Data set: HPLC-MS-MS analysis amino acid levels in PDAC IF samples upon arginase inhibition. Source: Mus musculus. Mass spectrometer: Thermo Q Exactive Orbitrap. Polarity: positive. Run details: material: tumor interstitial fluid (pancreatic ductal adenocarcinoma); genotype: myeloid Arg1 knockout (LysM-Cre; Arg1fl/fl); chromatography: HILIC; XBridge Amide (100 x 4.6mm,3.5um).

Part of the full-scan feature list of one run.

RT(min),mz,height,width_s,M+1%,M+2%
10.62,198.0884,3.9e4,36,-,-
10.62,246.0089,3.8e4,39,-,-
10.62,348.0692,3.7e4,62,-,-
10.62,172.1190,3.4e4,73,-,-
10.62,284.0320,3.2e4,50,-,-
10.62,198.0524,2.6e4,85,-,-
10.65,325.0918,1.2e5,50,-,-
10.65,184.0578,5.2e4,24,-,-
10.65,184.1021,3.5e4,21,-,-
10.65,87.0998,2.4e4,16,-,-
10.67,156.0766,2.0e5,104,-,-
10.67,185.0705,8.7e4,65,-,-
10.67,184.0841,7.6e4,65,-,-
10.67,283.0450,5.0e4,39,-,-
10.67,184.0892,2.8e4,17,-,-
10.70,242.6416,9.6e4,17,-,-
10.70,484.2757,4.3e4,15,-,-
10.70,323.0674,3.0e4,55,-,-
10.75,389.1205,7.6e4,50,-,-
10.77,184.0648,2.1e5,50,-,-
10.77,165.0878,2.0e5,68,-,-
10.77,304.0317,1.6e5,61,-,-
10.77,217.9379,5.9e4,76,-,-
10.77,167.0892,2.5e4,63,-,-
10.80,279.9875,8.5e4,63,-,-
10.80,434.8914,7.8e4,14,-,-
10.80,417.8647,3.4e4,14,-,-
10.80,415.2104,3.3e4,89,-,-
10.82,367.1386,1.9e5,50,11,-
10.82,439.8467,2.7e4,9,-,-
10.85,184.0817,2.3e5,61,-,-
10.85,124.9997,6.2e4,64,-,-
10.85,258.6626,3.3e4,20,-,-
10.85,132.1069,2.7e4,18,-,-
10.88,341.9872,6.7e4,63,-,-
10.88,282.0409,3.6e4,54,-,-
10.88,281.9847,3.3e4,57,-,-
10.90,123.0552,7.5e5,106,-,-
10.90,96.9217,4.4e5,82,-,-
10.90,399.1437,1.7e5,35,16,-
10.90,98.9187,1.1e5,83,-,-
10.90,242.1261,1.0e5,61,-,-
10.90,117.0658,2.8e4,67,-,-
10.98,184.0798,1.3e5,32,-,-
11.00,184.0458,4.6e4,56,-,-
11.00,184.0898,3.2e4,51,-,-
11.00,132.1068,2.4e4,23,-,-
11.03,162.1123,2.6e5,20,-,-
11.03,132.0768,1.9e5,6,-,-
11.03,148.0602,1.1e5,88,-,-
11.03,176.1391,8.9e4,14,-,-
11.03,155.0870,8.5e4,61,-,-
11.03,204.1225,8.0e4,9,-,-
11.03,181.1197,7.5e4,11,-,-
11.03,130.0498,6.7e4,80,-,-
11.03,258.1098,6.4e4,38,-,-
11.03,146.1175,5.8e4,82,-,-
11.08,317.0554,2.2e5,91,13,-
11.08,184.0662,1.9e5,12,-,-
11.08,164.0738,1.2e5,26,-,-
11.08,196.8775,7.8e4,72,-,-
11.08,259.9849,5.6e4,67,-,-
11.08,184.1016,4.9e4,25,-,-
11.08,351.1083,3.3e4,91,-,-
11.08,206.0470,2.8e4,11,-,-
11.08,161.1283,2.6e4,28,-,-
11.11,243.0990,3.4e4,76,-,-
11.18,123.0552,6.9e5,20,-,-
11.18,117.1134,2.4e5,63,-,-
11.18,199.0009,4.5e4,185,-,-
11.18,372.3464,3.6e4,76,-,-
11.18,223.0582,2.6e4,60,-,-
11.18,188.1279,2.5e4,78,-,-
11.18,355.0111,2.5e4,55,-,-
11.21,262.0504,1.0e5,46,-,-
11.21,138.1159,3.1e4,32,-,-
11.21,287.2520,2.8e4,67,-,-
11.23,149.0707,4.0e4,94,-,-
11.23,395.1949,3.7e4,61,-,-
11.26,83.0628,2.7e4,23,-,-
11.26,132.1066,2.4e4,25,-,-
11.31,149.1284,2.5e5,16,-,-
11.31,345.0774,3.3e4,52,-,-
11.31,221.1492,2.7e4,17,-,-
11.31,201.0262,2.4e4,55,-,-
11.34,184.0663,1.3e5,26,-,-
11.36,351.1575,3.8e4,66,-,-
11.36,139.1227,3.7e4,67,-,-
11.39,286.2485,1.8e5,72,-,-
11.39,388.2532,3.8e4,40,-,-
11.39,225.1319,3.3e4,23,-,-
11.39,422.1946,3.1e4,60,-,-
11.41,153.0900,2.4e5,61,-,-
11.41,324.1578,4.9e4,51,-,-
11.41,302.2433,4.8e4,69,-,-
11.41,432.2795,2.6e4,63,-,-
11.44,123.0551,6.9e5,23,-,-
11.44,127.1229,1.6e5,62,-,-
11.44,176.8751,5.3e4,69,-,-
11.44,96.9277,3.4e4,82,-,-
11.44,212.1487,3.0e4,66,-,-
11.44,159.1572,2.8e4,70,-,-
11.47,196.9524,3.0e4,72,-,-
11.47,367.0932,2.6e4,43,-,-
11.49,241.1058,2.5e4,17,-,-
11.57,128.0816,5.6e4,27,-,-
11.57,240.0379,4.4e4,30,-,-
11.57,191.1137,4.1e4,25,-,-
11.57,444.4038,2.4e4,42,-,-
11.59,204.1472,1.3e5,15,-,-
11.59,263.2044,3.5e4,61,-,-
11.59,158.1286,3.1e4,18,-,-
11.59,260.0014,2.6e4,16,-,-
11.59,160.1805,2.6e4,25,-,-
11.59,155.1540,2.5e4,42,-,-
11.62,104.1069,7.7e5,103,-,-
11.62,168.1389,8.0e4,26,-,-
11.62,282.0484,5.8e4,31,-,-
11.62,139.1230,3.9e4,15,-,-
11.62,375.0974,3.4e4,19,-,-
11.62,160.0969,3.1e4,9,-,-
11.62,290.2321,2.8e4,57,-,-
11.64,279.6856,1.9e5,35,33,-
11.64,140.0505,1.2e5,9,-,-
11.64,140.0961,1.1e5,27,-,-
11.64,345.1540,1.1e5,22,-,-
11.64,301.1518,6.9e4,27,-,-
11.64,122.0748,4.8e4,21,-,-
11.64,256.0120,3.5e4,22,-,-
11.64,138.0485,2.7e4,69,-,-
11.64,115.0631,2.6e4,87,-,-
11.67,140.1000,3.8e5,18,-,-
11.67,198.1608,1.8e5,33,-,-
11.67,281.1266,9.8e4,24,-,-
11.67,140.0717,5.3e4,28,-,-
11.67,258.0040,4.7e4,46,-,-
11.67,320.0040,4.5e4,34,-,-
11.67,193.0347,3.7e4,13,-,-
11.67,156.1131,3.7e4,54,-,-
11.67,335.9779,3.5e4,22,-,-
11.67,122.0477,3.4e4,22,-,-
11.67,421.1486,3.4e4,12,-,-
11.67,434.3116,2.7e4,86,-,-
11.67,435.0600,2.4e4,11,-,-
11.69,122.0797,3.4e5,25,-,-
11.69,117.0739,2.0e5,56,-,-
11.69,140.0978,1.9e5,24,-,-
11.69,122.1011,1.7e5,25,-,-
11.69,122.1090,1.1e5,11,-,-
11.69,139.3374,1.1e5,8,-,-
11.69,140.8849,1.0e5,24,-,-
11.69,301.1898,6.7e4,15,-,-
11.69,139.0991,4.7e4,24,-,-
11.69,122.7158,3.6e4,25,-,-
11.69,121.4581,3.5e4,25,-,-
11.69,171.0526,3.1e4,16,-,-
11.72,134.1004,2.7e5,28,12,-
11.72,140.0885,2.5e5,19,-,-
11.72,122.0767,7.8e4,24,-,-
11.72,138.1015,7.6e4,21,-,-
11.72,122.1216,5.7e4,15,-,-
11.72,122.0379,5.3e4,31,-,-
11.72,184.0972,4.6e4,19,-,-
11.72,214.6466,4.3e4,22,-,-
11.72,94.0525,4.0e4,41,-,-
11.72,134.1174,3.8e4,44,-,-
11.72,444.3305,3.5e4,33,-,-
11.72,316.1614,3.2e4,9,-,-
11.72,260.0576,3.2e4,31,-,-
11.72,276.0314,2.9e4,15,-,-
11.72,204.2202,2.9e4,11,-,-
11.72,341.0640,2.6e4,19,-,-
11.72,157.1697,2.6e4,67,-,-
11.74,178.0636,7.5e5,22,-,-
11.74,162.0897,5.6e5,27,-,-
11.74,323.1728,4.4e5,25,-,-
11.74,121.0873,3.5e5,13,-,-
11.74,122.0890,3.4e5,30,-,-
11.74,279.1020,2.0e5,31,-,-
11.74,121.1003,1.9e5,42,-,-
11.74,122.0903,1.5e5,25,-,-
11.74,140.1183,1.4e5,21,-,-
11.74,140.1639,1.2e5,9,-,-
11.74,298.0221,9.3e4,22,-,-
11.74,419.0863,5.5e4,24,-,-
11.74,122.0694,5.4e4,33,-,-
11.74,180.0617,5.2e4,25,-,-
11.74,303.1083,4.8e4,22,-,-
11.74,152.0703,3.9e4,51,-,-
11.74,171.1126,3.2e4,97,-,-
11.74,224.1388,3.1e4,13,-,-
11.77,122.0931,1.5e5,16,-,-
11.77,199.1426,1.3e5,25,-,-
11.77,375.1223,7.5e4,18,-,-
11.77,377.1015,7.0e4,10,-,-
11.77,177.0605,5.8e4,16,-,-
11.77,397.1040,4.6e4,21,-,-
11.77,260.1076,4.2e4,30,-,-
11.77,317.1549,4.1e4,18,-,-
11.77,377.1752,3.8e4,18,-,-
11.77,185.0213,3.4e4,84,-,-
11.77,139.8768,3.4e4,13,-,-
11.77,154.2153,2.5e4,52,-,-
11.79,70.0652,3.3e5,113,-,-
11.79,339.1459,1.3e5,24,-,-
11.79,104.0867,8.1e4,22,-,-
11.79,273.9780,5.7e4,28,-,-
11.79,456.2552,5.1e4,21,-,-
11.79,123.1034,4.7e4,21,-,-
11.79,93.0991,4.3e4,40,-,-
11.79,222.0981,4.2e4,31,-,-
11.79,268.1629,3.8e4,16,-,-
11.79,377.1196,3.5e4,18,-,-
11.79,260.0437,3.2e4,16,-,-
11.79,170.0925,3.0e4,78,-,-
11.79,321.1300,2.9e4,10,-,-
11.79,223.0580,2.9e4,16,-,-
11.79,275.9755,2.8e4,16,-,-
11.82,115.0865,7.4e5,18,6,-
11.82,121.0940,6.7e5,30,-,-
11.82,200.0455,6.7e5,25,-,-
11.82,191.1387,5.7e5,24,8,-
11.82,205.1543,3.9e5,27,13,-
11.82,216.0194,1.7e5,24,-,-
11.82,361.1278,1.4e5,19,-,-
11.82,204.2261,1.3e5,70,-,-
11.82,211.2729,1.3e5,72,-,-
11.82,428.2856,9.1e4,16,-,-
11.82,272.1976,7.1e4,15,-,-
11.82,456.1554,5.7e4,34,-,-
11.82,399.1663,5.6e4,22,-,-
11.82,359.1483,5.3e4,22,-,-
11.82,309.1650,5.0e4,36,-,-
11.82,278.2048,4.5e4,27,-,-
11.82,134.0940,4.5e4,22,-,-
11.82,166.0975,4.4e4,94,-,-
11.82,170.1176,4.2e4,42,-,-
11.82,202.0436,3.8e4,21,-,-
11.82,470.1446,3.7e4,18,-,-
11.82,239.1385,3.3e4,15,-,-
11.82,260.0664,2.9e4,24,-,-
11.84,175.1088,1.1e5,33,-,-
11.84,74.0722,1.1e5,33,-,-
11.84,185.1165,1.1e5,18,-,-
11.84,238.0755,9.6e4,30,-,-
11.84,190.1376,7.1e4,25,-,-
11.84,206.0770,4.5e4,95,-,-
11.84,383.1108,4.2e4,22,-,-
11.84,138.1158,3.6e4,19,-,-
11.84,138.1079,3.6e4,30,-,-
11.84,89.1073,3.6e4,85,-,-
11.84,212.1602,3.5e4,16,-,-
11.84,298.0965,3.2e4,98,-,-
11.84,313.1863,3.0e4,18,-,-
11.84,147.1618,3.0e4,12,-,-
11.87,140.1151,4.6e5,27,-,-
11.87,140.1215,1.1e5,9,-,-
11.87,77.0269,4.3e4,24,-,-
11.87,233.0782,4.2e4,57,-,-
11.87,122.1123,3.7e4,28,-,-
11.87,120.0778,2.9e4,12,-,-
11.89,115.0865,7.1e5,39,7,-
11.89,140.1658,1.3e5,21,-,-
11.89,147.1056,1.1e5,16,-,-
11.89,163.1109,9.2e4,21,-,-
11.89,227.2228,6.8e4,137,-,-
11.89,122.1310,4.9e4,22,-,-
11.89,184.1803,4.0e4,92,-,-
11.89,247.1775,3.7e4,13,-,-
11.89,422.1945,3.5e4,13,-,-
11.89,138.0546,2.5e4,18,-,-
11.92,140.1540,5.7e4,12,-,-
11.92,123.0884,3.9e4,22,-,-
11.92,129.0676,3.2e4,24,-,-
11.92,409.1823,3.1e4,22,-,-
11.94,122.1018,1.0e5,34,-,-
11.94,358.1835,5.0e4,16,-,-
11.94,91.0834,4.8e4,18,-,-
11.94,122.1034,4.6e4,45,-,-
11.94,163.1074,3.2e4,36,-,-
11.94,324.2269,2.8e4,15,-,-
11.94,153.1021,2.5e4,15,-,-
11.94,138.1156,2.4e4,6,-,-
11.97,260.1965,6.7e5,22,14,-
11.97,154.1234,5.8e5,33,-,-
11.97,223.0828,2.7e5,39,-,-
11.97,191.0764,1.3e5,34,-,-
11.97,286.2130,1.3e5,25,-,-
11.97,140.1201,1.1e5,33,-,-
11.97,138.1052,9.5e4,30,-,-
11.97,368.1918,6.3e4,25,-,-
11.97,301.1686,5.4e4,24,-,-
11.97,294.2269,5.4e4,30,-,-
11.97,77.0709,3.8e4,54,-,-
11.97,433.3299,3.5e4,49,-,-
11.97,101.1073,3.4e4,34,-,-
11.97,215.0727,2.8e4,15,-,-
11.97,230.1748,2.8e4,10,-,-
11.99,185.1183,2.6e5,15,-,-
11.99,147.1066,1.9e5,15,-,-
11.99,184.0645,7.6e4,12,-,-
11.99,155.1186,6.7e4,18,-,-
11.99,245.0806,5.1e4,27,-,-
11.99,177.1089,3.5e4,30,-,-
11.99,139.0179,3.3e4,71,-,-
12.01,137.1163,8.9e4,37,-,-
12.01,167.1032,7.2e4,31,-,-
12.01,75.0634,3.3e4,9,-,-
12.01,155.1538,2.5e4,10,-,-
12.04,140.0903,1.1e5,22,-,-
12.04,359.2381,7.4e4,31,-,-
12.04,190.1562,7.1e4,22,-,-
12.04,157.1308,4.1e4,22,-,-
12.04,183.1201,3.0e4,18,-,-
12.04,338.1913,3.0e4,19,-,-
12.04,144.1380,2.7e4,22,-,-
12.06,184.1299,3.6e5,33,-,-
12.06,197.1005,2.9e5,36,-,-
12.06,175.1125,2.8e5,21,-,-
12.06,213.0745,2.7e5,36,-,-
12.06,122.0930,1.5e5,10,-,-
12.06,330.1773,6.7e4,28,-,-
12.06,179.1283,5.6e4,21,-,-
12.06,130.0907,4.5e4,22,-,-
12.06,368.1319,3.2e4,34,-,-
12.06,162.1255,2.9e4,23,-,-
12.09,185.1356,2.1e5,34,-,-
12.09,175.1267,1.8e5,33,-,-
12.09,148.1097,1.8e5,28,-,-
12.09,147.1187,1.6e5,30,-,-
12.09,154.1297,1.3e5,30,-,-
12.09,136.1000,1.1e5,30,-,-
12.09,177.1226,9.9e4,31,-,-
12.09,155.1333,7.5e4,28,-,-
12.09,228.2318,5.1e4,169,-,-
12.09,147.1329,3.6e4,27,-,-
12.09,185.1431,3.5e4,18,-,-
12.11,185.1337,1.4e5,30,-,-
12.11,147.1174,1.3e5,28,-,-
12.11,184.0801,5.6e4,31,-,-
12.14,175.1251,1.2e5,36,-,-
12.14,187.1308,1.1e5,36,-,-
12.14,158.0925,7.7e4,30,-,-
12.14,169.0942,7.2e4,27,-,-
12.14,131.0836,2.9e4,12,-,-
12.14,122.9642,2.9e4,57,-,-
12.14,138.0485,2.7e4,97,-,-
12.16,176.1159,2.7e5,28,-,-
12.16,130.0972,1.0e5,33,-,-
12.16,215.0645,6.5e4,31,-,-
12.16,189.1683,6.4e4,14,-,-
12.16,199.0907,6.1e4,27,-,-
12.16,235.0564,4.9e4,37,-,-
12.16,186.1331,4.3e4,28,-,-
12.16,130.0811,4.1e4,18,-,-
12.16,349.2294,3.9e4,22,-,-
12.16,126.0912,3.0e4,24,-,-
12.19,207.1088,3.1e5,37,-,-
12.19,185.1197,1.8e5,7,-,-
12.19,147.1078,1.1e5,11,-,-
12.19,122.0934,7.7e4,18,-,-
12.19,140.1285,5.9e4,9,-,-
12.19,185.0988,4.6e4,21,-,-
12.19,175.0923,4.4e4,27,-,-
12.19,99.0916,3.3e4,30,-,-
12.19,217.9378,2.7e4,12,-,-
12.21,84.0807,4.8e5,37,5,-
12.21,369.2487,3.4e5,19,21,-
12.21,207.0504,1.2e5,39,-,-
12.21,245.0647,5.2e4,34,-,-
12.21,223.0241,3.8e4,36,-,-
12.21,262.0503,3.6e4,94,-,-
12.21,223.2731,3.1e4,128,-,-
12.21,236.1488,2.4e4,18,-,-
12.24,123.0551,7.8e5,33,-,-
12.24,140.1029,2.7e5,32,-,-
12.24,185.1199,1.5e5,12,-,-
12.24,90.0945,1.3e5,40,-,-
12.24,144.1017,1.0e5,36,-,-
12.24,185.1405,5.2e4,27,-,-
12.24,175.1314,5.1e4,36,-,-
12.24,147.1221,3.5e4,24,-,-
12.24,154.2153,3.5e4,31,-,-
12.26,185.1563,4.0e4,30,-,-
12.26,89.0911,3.2e4,19,-,-
12.26,139.1231,2.9e4,15,-,-
12.31,375.0975,3.5e4,53,-,-
12.31,167.0481,3.4e4,143,-,-
12.31,176.1390,3.2e4,45,-,-
12.31,87.0552,2.5e4,9,-,-
12.36,140.0497,3.3e4,12,-,-
12.39,137.0708,2.6e4,25,-,-
12.39,129.0546,2.4e4,96,-,-
12.39,200.9963,2.4e4,24,-,-
12.41,129.0678,2.4e4,103,-,-
12.44,209.1281,3.9e4,30,-,-
12.44,255.0579,2.4e4,18,-,-
12.46,185.1201,6.2e4,10,-,-
12.46,180.9783,3.1e4,96,-,-
12.46,219.0820,2.4e4,30,-,-
